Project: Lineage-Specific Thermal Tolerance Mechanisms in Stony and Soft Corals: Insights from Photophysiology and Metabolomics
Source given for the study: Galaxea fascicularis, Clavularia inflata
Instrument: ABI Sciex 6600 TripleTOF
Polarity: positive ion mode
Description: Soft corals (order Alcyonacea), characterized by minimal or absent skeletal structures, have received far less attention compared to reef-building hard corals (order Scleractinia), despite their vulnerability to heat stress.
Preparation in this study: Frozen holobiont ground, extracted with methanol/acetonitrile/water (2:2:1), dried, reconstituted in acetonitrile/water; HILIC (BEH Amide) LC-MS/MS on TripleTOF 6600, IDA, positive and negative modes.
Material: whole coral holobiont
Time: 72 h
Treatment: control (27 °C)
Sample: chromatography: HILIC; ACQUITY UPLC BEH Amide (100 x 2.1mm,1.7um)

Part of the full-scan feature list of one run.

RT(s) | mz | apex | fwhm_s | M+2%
26 | 625.199 | 2.5e7 | 3 | 8
26 | 683.241 | 2.4e7 | 4 | 12
26 | 639.215 | 2.4e7 | 5 | 24
26 | 579.205 | 1.9e7 | 3 | 13
27 | 539.162 | 4.8e7 | 3 | -
27 | 553.178 | 4.2e7 | 3 | -
27 | 732.273 | 3.8e7 | 3 | -
27 | 576.261 | 3.7e7 | 3 | -
27 | 901.346 | 3.4e7 | 3 | -
27 | 887.330 | 2.4e7 | 3 | -
27 | 662.231 | 1.9e7 | 3 | -
27 | 762.283 | 6.6e7 | 3 | -
27 | 653.230 | 5.9e7 | 3 | 7
27 | 396.140 | 5.6e7 | 3 | -
27 | 667.246 | 4.0e7 | 4 | -
27 | 718.257 | 2.6e7 | 3 | -
28 | 537.183 | 8.7e7 | 3 | -
28 | 776.298 | 8.5e7 | 4 | -
28 | 523.168 | 3.2e7 | 3 | -
28 | 947.351 | 3.0e7 | 4 | 15
28 | 961.367 | 2.6e7 | 4 | 17
28 | 832.337 | 1.9e7 | 3 | -
28 | 596.257 | 1.8e7 | 3 | -
28 | 397.172 | 1.7e7 | 3 | -
29 | 582.241 | 2.0e8 | 3 | -
29 | 707.288 | 1.2e8 | 3 | -
29 | 565.214 | 9.5e7 | 3 | -
29 | 822.304 | 6.3e7 | 3 | 12
29 | 568.225 | 5.4e7 | 3 | -
29 | 836.319 | 5.4e7 | 3 | -
29 | 651.251 | 4.9e7 | 5 | -
29 | 637.235 | 4.5e7 | 3 | -
29 | 693.273 | 3.7e7 | 3 | -
29 | 551.198 | 3.5e7 | 3 | -
29 | 765.282 | 2.8e7 | 4 | -
29 | 690.262 | 2.6e7 | 5 | -
29 | 587.196 | 2.5e7 | 3 | -
29 | 603.170 | 1.7e7 | 3 | -
29 | 626.220 | 1.7e7 | 3 | -
29 | 890.329 | 1.7e7 | 3 | -
29 | 440.166 | 5.6e7 | 3 | -
29 | 412.135 | 4.5e7 | 2 | -
29 | 697.256 | 3.2e7 | 3 | -
29 | 429.373 | 3.0e7 | 3 | -
29 | 711.272 | 2.9e7 | 3 | -
29 | 519.172 | 2.5e7 | 2 | -
30 | 804.329 | 5.2e8 | 3 | -
30 | 790.313 | 3.5e8 | 2 | -
30 | 936.371 | 2.2e8 | 2 | -
30 | 950.387 | 1.2e8 | 2 | -
30 | 929.377 | 7.5e7 | 2 | -
30 | 1047.403 | 3.6e7 | 3 | -
31 | 679.282 | 1.4e9 | 3 | 9
31 | 665.266 | 1.0e9 | 3 | 9
31 | 825.339 | 2.6e8 | 2 | -
31 | 922.355 | 9.2e7 | 3 | -
31 | 549.219 | 8.9e7 | 3 | -
31 | 701.263 | 7.4e7 | 3 | 8
31 | 654.251 | 6.7e7 | 3 | -
31 | 687.248 | 6.3e7 | 3 | -
31 | 73.919 | 4.8e7 | 2 | -
31 | 717.237 | 3.6e7 | 3 | -
31 | 779.297 | 3.3e7 | 3 | -
31 | 703.222 | 2.7e7 | 3 | -
31 | 649.271 | 2.3e7 | 3 | -
31 | 793.316 | 2.0e7 | 3 | -
31 | 635.255 | 1.8e7 | 3 | -
31 | 540.219 | 1.3e9 | 5 | 6
31 | 554.234 | 1.3e9 | 3 | 6
31 | 811.323 | 5.3e8 | 3 | 13
31 | 797.308 | 3.1e8 | 3 | 12
31 | 700.292 | 2.1e8 | 2 | -
31 | 529.204 | 5.3e7 | 4 | -
31 | 526.203 | 4.7e7 | 10 | -
31 | 695.276 | 4.2e7 | 3 | -
31 | 640.235 | 3.3e7 | 9 | -
31 | 515.187 | 3.3e7 | 5 | -
31 | 576.216 | 2.9e7 | 3 | -
31 | 685.368 | 1.7e7 | 3 | -
31 | 644.354 | 1.7e7 | 3 | -
32 | 686.276 | 4.5e8 | 3 | -
32 | 674.267 | 3.5e7 | 4 | -
32 | 519.307 | 2.8e7 | 3 | -
32 | 524.225 | 2.3e7 | 4 | -
32 | 546.306 | 2.1e7 | 3 | -
32 | 662.317 | 1.9e7 | 3 | -
32 | 334.237 | 1.8e7 | 2 | -
33 | 415.171 | 2.9e9 | 4 | 4
33 | 429.187 | 2.3e9 | 3 | 4
33 | 337.103 | 2.2e8 | 4 | -
33 | 265.082 | 8.1e7 | 3 | -
33 | 575.244 | 7.2e7 | 3 | -
33 | 355.150 | 7.1e7 | 3 | -
33 | 370.149 | 6.8e7 | 4 | -
33 | 309.108 | 5.7e7 | 4 | -
33 | 337.139 | 4.6e7 | 3 | -
33 | 384.165 | 4.5e7 | 3 | -
33 | 305.077 | 4.3e7 | 3 | -
33 | 556.213 | 3.9e7 | 3 | -
33 | 291.097 | 3.3e7 | 4 | -
33 | 451.169 | 3.1e7 | 3 | -
33 | 247.071 | 3.0e7 | 3 | -
33 | 510.208 | 2.5e7 | 5 | -
33 | 399.176 | 2.2e7 | 3 | -
33 | 341.134 | 2.0e7 | 5 | -
33 | 219.040 | 2.0e7 | 3 | -
33 | 450.187 | 2.0e7 | 6 | -
33 | 245.055 | 1.9e7 | 2 | -
33 | 187.014 | 1.8e7 | 2 | -
33 | 189.029 | 1.7e7 | 3 | -
33 | 304.139 | 2.9e8 | 5 | -
33 | 561.229 | 2.1e8 | 3 | 6
33 | 547.213 | 2.1e8 | 4 | -
33 | 570.229 | 6.6e7 | 4 | -
33 | 424.171 | 4.4e7 | 5 | -
33 | 268.129 | 3.3e7 | 5 | -
33 | 412.171 | 2.8e7 | 3 | -
33 | 436.172 | 2.7e7 | 3 | -
33 | 385.162 | 2.4e7 | 4 | -
33 | 584.245 | 2.3e7 | 4 | -
34 | 620.307 | 1.7e8 | 3 | -
34 | 516.198 | 1.0e8 | 3 | -
34 | 501.208 | 9.3e7 | 3 | -
34 | 634.322 | 6.0e7 | 3 | -
34 | 515.224 | 4.7e7 | 3 | -
34 | 560.286 | 4.2e7 | 2 | -
34 | 456.198 | 3.8e7 | 3 | -
34 | 562.301 | 3.7e7 | 2 | -
34 | 410.156 | 3.2e7 | 4 | -
34 | 583.413 | 3.2e7 | 3 | -
34 | 542.198 | 3.0e7 | 3 | -
34 | 614.256 | 2.9e7 | 3 | -
34 | 345.253 | 2.7e7 | 3 | -
34 | 535.204 | 2.5e7 | 6 | -
34 | 361.248 | 2.3e7 | 3 | -
34 | 745.354 | 2.2e7 | 3 | -
34 | 459.197 | 2.0e7 | 3 | -
34 | 542.275 | 1.7e7 | 3 | -
35 | 391.150 | 3.3e8 | 3 | -
35 | 533.255 | 1.6e8 | 3 | -
35 | 297.185 | 1.4e8 | 3 | -
35 | 533.198 | 6.1e7 | 4 | -
35 | 411.176 | 4.9e7 | 3 | -
35 | 212.055 | 4.6e7 | 5 | -
35 | 528.183 | 4.6e7 | 3 | -
35 | 315.195 | 4.5e7 | 3 | -
35 | 469.306 | 4.1e7 | 2 | -
35 | 373.128 | 3.6e7 | 2 | -
35 | 472.193 | 3.5e7 | 2 | -
35 | 445.182 | 2.9e7 | 3 | -
35 | 600.240 | 2.6e7 | 3 | -
35 | 469.182 | 2.2e7 | 3 | -
35 | 386.135 | 2.0e7 | 2 | -
35 | 582.406 | 1.8e7 | 3 | -
35 | 184.060 | 1.7e7 | 5 | -
35 | 290.123 | 5.2e8 | 5 | 2
35 | 672.261 | 3.0e8 | 3 | -
35 | 258.097 | 2.3e8 | 5 | -
35 | 286.128 | 1.9e8 | 2 | -
35 | 489.208 | 9.3e7 | 3 | -
35 | 226.071 | 6.2e7 | 8 | -
35 | 783.293 | 6.1e7 | 3 | -
35 | 154.013 | 5.8e7 | 5 | -
35 | 403.139 | 4.6e7 | 2 | -
35 | 305.142 | 4.1e7 | 4 | -
35 | 560.264 | 3.9e7 | 3 | -
35 | 423.176 | 3.5e7 | 3 | -
35 | 180.029 | 2.5e7 | 5 | -
35 | 136.003 | 2.5e7 | 5 | -
35 | 499.192 | 1.9e7 | 5 | -
35 | 213.076 | 1.6e7 | 4 | -
36 | 522.208 | 6.5e8 | 3 | -
36 | 272.113 | 4.8e8 | 3 | -
36 | 182.045 | 3.0e8 | 3 | -
36 | 658.246 | 2.4e8 | 3 | 9
36 | 168.029 | 2.1e8 | 3 | -
36 | 196.060 | 1.2e8 | 3 | -
36 | 475.192 | 1.0e8 | 3 | -
36 | 410.348 | 7.3e7 | 2 | -
36 | 150.019 | 5.2e7 | 3 | -
36 | 371.144 | 5.1e7 | 2 | -
36 | 647.256 | 5.0e7 | 3 | -
36 | 393.321 | 5.0e7 | 2 | -
36 | 562.201 | 5.0e7 | 3 | -
36 | 240.087 | 4.8e7 | 3 | -
36 | 476.166 | 3.4e7 | 8 | -
36 | 682.293 | 3.2e7 | 3 | -
36 | 571.262 | 2.4e7 | 2 | -
36 | 578.174 | 1.9e7 | 3 | -
36 | 312.105 | 1.7e7 | 7 | -
37 | 557.245 | 1.9e8 | 3 | -
37 | 633.240 | 8.3e7 | 3 | -
37 | 337.248 | 6.0e7 | 3 | -
37 | 668.278 | 4.3e7 | 3 | -
37 | 494.213 | 3.7e7 | 3 | -
37 | 415.208 | 3.2e7 | 3 | -
37 | 425.341 | 2.9e7 | 3 | -
37 | 392.145 | 2.7e7 | 7 | -
37 | 404.145 | 2.2e7 | 7 | -
37 | 492.198 | 1.9e7 | 2 | -
37 | 397.160 | 1.9e9 | 3 | 3
37 | 508.193 | 7.6e8 | 3 | 5
37 | 427.171 | 3.4e8 | 3 | -
37 | 351.119 | 3.3e8 | 3 | -
37 | 240.180 | 3.1e8 | 2 | -
37 | 543.230 | 2.2e8 | 3 | -
37 | 432.198 | 2.2e8 | 3 | -
37 | 365.134 | 1.5e8 | 3 | -
37 | 454.374 | 1.4e8 | 3 | -
37 | 437.153 | 1.4e8 | 3 | -
37 | 223.154 | 1.0e8 | 2 | -
37 | 279.097 | 1.0e8 | 4 | -
37 | 395.145 | 7.6e7 | 3 | -
37 | 325.139 | 6.6e7 | 3 | -
37 | 446.213 | 6.4e7 | 3 | -
37 | 369.165 | 5.9e7 | 3 | -
37 | 548.185 | 5.6e7 | 3 | -
37 | 319.092 | 5.4e7 | 3 | -
37 | 453.127 | 4.6e7 | 3 | -
37 | 307.129 | 4.6e7 | 3 | -
37 | 336.119 | 4.3e7 | 3 | -
37 | 437.347 | 3.8e7 | 2 | -
37 | 480.198 | 3.8e7 | 3 | -
37 | 367.150 | 3.7e7 | 3 | -
37 | 462.150 | 3.4e7 | 3 | -
37 | 353.171 | 3.2e7 | 3 | -
37 | 322.103 | 2.6e7 | 3 | -
37 | 409.160 | 2.5e7 | 3 | -
37 | 423.310 | 2.2e7 | 3 | -
37 | 478.182 | 2.1e7 | 3 | -
37 | 459.210 | 1.7e7 | 3 | -
37 | 307.092 | 1.7e7 | 5 | -
37 | 347.124 | 1.7e7 | 3 | -
37 | 344.134 | 1.7e7 | 3 | -
38 | 323.124 | 6.4e7 | 5 | -
38 | 439.111 | 3.5e7 | 5 | -
38 | 503.355 | 2.1e7 | 2 | -
38 | 413.154 | 2.0e7 | 2 | -
39 | 383.145 | 2.4e9 | 3 | 3
39 | 337.103 | 4.1e8 | 3 | 2
39 | 377.305 | 3.6e8 | 3 | -
39 | 418.182 | 3.1e8 | 3 | 3
39 | 349.274 | 2.9e8 | 3 | -
39 | 401.156 | 1.8e8 | 3 | 3
39 | 441.336 | 1.8e8 | 3 | 4
39 | 165.091 | 1.6e8 | 3 | -
39 | 498.400 | 1.4e8 | 3 | -
39 | 265.082 | 1.4e8 | 3 | -
39 | 542.426 | 1.1e8 | 2 | -
39 | 442.182 | 1.1e8 | 3 | -
39 | 311.124 | 1.0e8 | 3 | -
39 | 309.108 | 1.0e8 | 3 | -
39 | 355.150 | 9.4e7 | 3 | -
39 | 423.137 | 8.6e7 | 5 | -
39 | 586.453 | 8.1e7 | 2 | -
39 | 277.082 | 8.0e7 | 3 | -
39 | 414.187 | 7.2e7 | 3 | -
39 | 400.172 | 6.8e7 | 3 | -
39 | 293.113 | 6.4e7 | 3 | -
39 | 369.129 | 6.1e7 | 3 | -
39 | 630.479 | 5.9e7 | 2 | -
39 | 339.155 | 5.1e7 | 3 | -
39 | 459.347 | 5.1e7 | 3 | -
39 | 503.188 | 5.0e7 | 2 | -
39 | 428.166 | 4.9e7 | 4 | -
39 | 457.331 | 4.6e7 | 4 | -
39 | 353.135 | 4.5e7 | 3 | -
39 | 305.077 | 4.4e7 | 3 | -
39 | 444.198 | 4.2e7 | 2 | -
39 | 233.056 | 4.0e7 | 4 | -
39 | 458.213 | 3.8e7 | 3 | -
39 | 330.300 | 3.5e7 | 3 | -
39 | 674.505 | 3.2e7 | 3 | -
39 | 346.274 | 3.1e7 | 3 | -
39 | 381.300 | 2.1e7 | 3 | -
39 | 382.161 | 2.1e7 | 3 | -
39 | 140.034 | 2.0e7 | 4 | -
39 | 347.258 | 1.8e7 | 3 | -
39 | 323.088 | 1.8e7 | 4 | -
39 | 414.151 | 1.8e7 | 3 | -
39 | 396.176 | 1.7e7 | 3 | -
39 | 317.135 | 1.6e7 | 3 | -
39 | 378.129 | 1.6e7 | 5 | -
39 | 378.191 | 8.4e7 | 3 | -
39 | 407.292 | 7.5e7 | 3 | -
39 | 333.242 | 5.3e7 | 3 | -
39 | 289.139 | 5.2e7 | 3 | -
39 | 246.097 | 3.8e7 | 3 | -
39 | 267.098 | 3.8e7 | 4 | -
39 | 168.066 | 3.5e7 | 3 | -
39 | 411.311 | 3.3e7 | 3 | -
39 | 312.119 | 3.1e7 | 3 | -
39 | 331.227 | 2.9e7 | 3 | -
39 | 271.129 | 2.9e7 | 3 | -
39 | 439.321 | 2.4e7 | 5 | -
39 | 395.316 | 1.9e7 | 3 | -
39 | 98.984 | 1.8e7 | 3 | -
39 | 335.258 | 1.7e7 | 3 | -
39 | 359.258 | 1.7e7 | 3 | -
40 | 298.090 | 2.6e7 | 5 | -
41 | 275.124 | 1.0e8 | 3 | -
41 | 257.113 | 3.3e7 | 4 | -
41 | 665.267 | 1.4e8 | 9 | 8
41 | 679.282 | 1.3e8 | 9 | 8
41 | 549.219 | 2.9e7 | 9 | -
41 | 804.330 | 2.0e7 | 10 | 11
41 | 384.176 | 1.9e7 | 9 | -
42 | 790.314 | 2.1e7 | 11 | -
43 | 271.092 | 3.1e7 | 4 | -
43 | 687.248 | 1.9e7 | 14 | 11
43 | 701.264 | 1.8e7 | 14 | -
44 | 330.337 | 3.4e7 | 5 | -
45 | 419.166 | 3.1e7 | 3 | -
46 | 302.305 | 2.1e7 | 5 | -
47 | 381.300 | 2.2e7 | 3 | -
48 | 372.384 | 1.4e8 | 5 | 3
48 | 358.368 | 7.6e7 | 6 | 4
48 | 630.479 | 3.6e7 | 3 | 9
48 | 344.352 | 6.4e7 | 7 | 4
48 | 483.209 | 2.2e7 | 5 | -
49 | 331.227 | 3.4e7 | 4 | -
49 | 812.531 | 3.2e7 | 3 | -
49 | 633.452 | 3.2e7 | 3 | -
49 | 635.467 | 3.1e7 | 3 | 12
49 | 814.545 | 2.5e7 | 3 | 20
49 | 359.258 | 1.9e7 | 3 | -
50 | 378.191 | 2.1e8 | 3 | -
50 | 607.436 | 7.6e7 | 3 | -
50 | 333.242 | 7.4e7 | 3 | -
50 | 786.515 | 5.9e7 | 3 | -
50 | 674.505 | 5.3e7 | 3 | 9
50 | 609.451 | 5.1e7 | 3 | -
50 | 788.529 | 3.7e7 | 3 | 29
50 | 335.258 | 2.1e7 | 3 | -
51 | 718.531 | 5.9e7 | 3 | 13
52 | 377.305 | 1.5e8 | 5 | 4
52 | 411.311 | 1.1e8 | 3 | 4
52 | 289.139 | 5.6e7 | 3 | -
52 | 271.129 | 2.6e7 | 3 | -
52 | 395.316 | 5.9e7 | 5 | 4
53 | 762.558 | 3.8e7 | 4 | 12
54 | 358.161 | 4.0e7 | 6 | 3
54 | 383.279 | 2.0e8 | 4 | 3
54 | 381.300 | 4.3e7 | 5 | 6
54 | 277.180 | 1.9e7 | 4 | -
55 | 349.274 | 1.6e8 | 6 | 3
55 | 275.124 | 1.1e8 | 4 | 2
55 | 257.113 | 3.0e7 | 4 | -
56 | 367.284 | 9.0e7 | 6 | 4
56 | 806.583 | 2.6e7 | 4 | 13
56 | 319.150 | 2.1e7 | 5 | -
58 | 395.145 | 2.3e7 | 4 | -
58 | 365.269 | 1.6e7 | 7 | -
58 | 129.066 | 4.3e7 | 7 | -
58 | 165.091 | 3.4e7 | 4 | -
59 | 203.103 | 1.6e8 | 7 | 1
60 | 246.097 | 6.2e7 | 5 | -
60 | 282.120 | 2.9e7 | 6 | -
60 | 157.061 | 2.4e7 | 7 | -
60 | 411.311 | 6.7e7 | 5 | 4
65 | 766.619 | 1.7e7 | 17 | -
65 | 478.348 | 1.6e7 | 5 | -
66 | 383.279 | 1.1e8 | 5 | 4
66 | 349.274 | 8.7e7 | 5 | 3
66 | 291.229 | 8.0e7 | 7 | -
66 | 367.284 | 3.2e7 | 6 | 5
68 | 407.292 | 1.6e8 | 7 | 4
68 | 330.337 | 7.4e7 | 7 | 3
68 | 424.319 | 2.9e7 | 7 | -
68 | 98.984 | 2.7e7 | 7 | -
68 | 526.203 | 1.8e7 | 9 | 7
68 | 351.253 | 2.8e7 | 9 | -
69 | 393.276 | 3.2e7 | 7 | -
69 | 500.361 | 1.7e7 | 5 | -
70 | 302.305 | 6.6e7 | 7 | 2
75 | 274.274 | 5.8e8 | 7 | 1
75 | 598.429 | 1.7e7 | 13 | 8
77 | 318.300 | 1.1e8 | 7 | 2
77 | 386.399 | 2.2e7 | 9 | -
77 | 362.326 | 1.7e7 | 8 | -
78 | 372.384 | 3.4e8 | 9 | 3
79 | 358.368 | 2.0e8 | 7 | 3
81 | 344.352 | 2.1e8 | 7 | 3
81 | 246.243 | 2.6e7 | 7 | -
82 | 570.398 | 3.3e7 | 13 | 7
82 | 138.055 | 3.0e7 | 18 | -
83 | 548.416 | 2.0e7 | 12 | 7
89 | 377.305 | 1.7e7 | 5 | -
89 | 872.603 | 6.5e7 | 25 | 22
91 | 505.340 | 1.7e7 | 12 | -
92 | 401.155 | 3.5e7 | 15 | -
92 | 218.211 | 2.2e7 | 5 | -
93 | 371.219 | 3.2e7 | 9 | -
97 | 83.060 | 2.4e7 | 102 | -
97 | 257.190 | 2.2e7 | 8 | -
97 | 349.237 | 7.7e7 | 8 | -
97 | 351.253 | 7.6e7 | 8 | 2
97 | 528.317 | 2.3e7 | 8 | -
98 | 259.206 | 1.8e7 | 7 | -
101 | 367.284 | 1.7e7 | 5 | -
